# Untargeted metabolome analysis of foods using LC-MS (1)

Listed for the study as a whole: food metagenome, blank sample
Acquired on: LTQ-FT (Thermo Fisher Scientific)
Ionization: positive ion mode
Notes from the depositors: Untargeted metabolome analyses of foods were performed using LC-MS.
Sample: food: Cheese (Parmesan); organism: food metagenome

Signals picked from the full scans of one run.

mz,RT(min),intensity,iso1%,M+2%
463.743,45.60,1.6e6,-,-
463.576,45.60,1.6e6,-,-
794.562,45.63,2.8e6,79,-
681.487,45.63,1.8e6,-,-
695.743,45.63,1.7e6,-,-
908.145,45.66,2.8e7,89,-
778.413,45.66,4.4e6,12,-
1362.224,45.66,2.1e6,-,-
1361.473,45.66,1.5e6,227,-
1089.574,45.68,1.7e7,13,-
907.980,45.68,1.5e7,191,-
778.698,45.68,9.9e6,-,-
778.556,45.68,7.9e6,-,-
778.842,45.68,7.1e6,-,-
1361.723,45.68,2.8e6,35,-
779.129,45.68,2.8e6,-,-
681.613,45.68,1.6e6,-,-
924.153,45.68,1.5e6,87,-
1089.774,45.71,1.9e7,3,-
1089.975,45.71,1.4e7,3,-
1089.376,45.71,9.3e6,40,-
1090.176,45.71,8.3e6,-,-
778.986,45.71,4.5e6,-,-
907.814,45.71,3.2e6,-,-
1089.177,45.71,1.8e6,-,-
1166.645,45.83,1.8e6,71,-
1116.619,45.88,1.6e7,16,-
1116.371,45.88,1.1e7,124,-
1117.121,45.88,1.0e7,-,-
1116.123,45.88,3.4e6,-,-
972.226,45.88,2.9e6,187,-
893.701,45.88,2.3e6,-,-
744.750,45.88,1.5e6,-,-
893.501,45.91,2.8e6,-,-
893.901,45.91,2.1e6,-,-
1040.389,45.91,2.0e6,-,-
1040.723,45.91,1.6e6,-,-
893.300,45.94,2.0e6,20,-
1273.703,46.02,2.1e6,22,-
836.230,46.08,1.7e6,-,-
1113.969,46.08,1.7e6,246,-
835.979,46.08,1.7e6,84,-
1079.582,46.23,1.8e6,-,-
1079.382,46.23,1.6e6,-,-
983.953,46.34,4.1e7,4,-
983.754,46.34,3.7e7,10,-
984.154,46.34,3.1e7,2,-
846.960,46.34,1.8e6,-,-
720.391,46.34,1.7e6,-,-
819.798,46.34,1.6e6,132,-
899.988,46.34,1.6e6,60,-
983.556,46.37,2.5e7,34,-
984.356,46.37,2.0e7,1,-
1229.447,46.37,1.3e7,84,-
1229.198,46.37,9.5e6,144,-
983.359,46.37,7.5e6,-,-
1228.949,46.37,2.5e6,-,-
983.906,46.37,2.5e6,-,-
819.966,46.37,2.0e6,74,-
984.107,46.37,1.9e6,-,-
1144.897,46.37,1.6e6,23,-
900.238,46.37,1.6e6,-,-
846.709,46.40,1.6e6,60,-
933.324,46.40,1.6e6,25,-
1166.653,46.43,7.6e6,18,-
1167.153,46.43,4.6e6,-,-
1166.402,46.43,3.9e6,148,-
651.959,46.43,2.2e6,-,-
651.759,46.43,2.1e6,-,-
1261.529,46.43,1.6e6,114,-
940.740,46.46,6.4e6,9,-
940.540,46.46,4.1e6,31,-
923.134,46.46,3.4e6,25,-
941.343,46.46,2.5e6,90,-
814.448,46.46,2.5e6,57,-
933.524,46.46,2.4e6,-,-
933.724,46.46,2.1e6,-,-
1006.977,46.46,1.6e6,-,-
940.941,46.49,5.9e6,-,-
923.334,46.49,4.1e6,10,-
1081.737,46.49,4.1e6,-,-
923.534,46.49,4.1e6,-,-
1081.595,46.49,4.0e6,-,-
941.142,46.49,3.8e6,-,-
1006.576,46.49,2.7e6,-,-
923.735,46.49,2.6e6,-,-
1081.453,46.49,2.5e6,17,-
1006.777,46.49,2.4e6,-,-
1006.176,46.49,1.8e6,46,-
1175.675,46.49,1.8e6,80,-
1081.310,46.49,1.6e6,49,-
923.936,46.49,1.6e6,-,-
1093.886,46.49,1.6e6,13,-
1024.381,46.51,8.7e6,-,-
706.633,46.51,5.0e6,-,-
1058.555,46.51,4.1e6,54,-
706.884,46.51,3.9e6,-,-
1058.355,46.51,2.9e6,-,-
1006.376,46.51,2.9e6,11,-
706.383,46.51,2.7e6,25,-
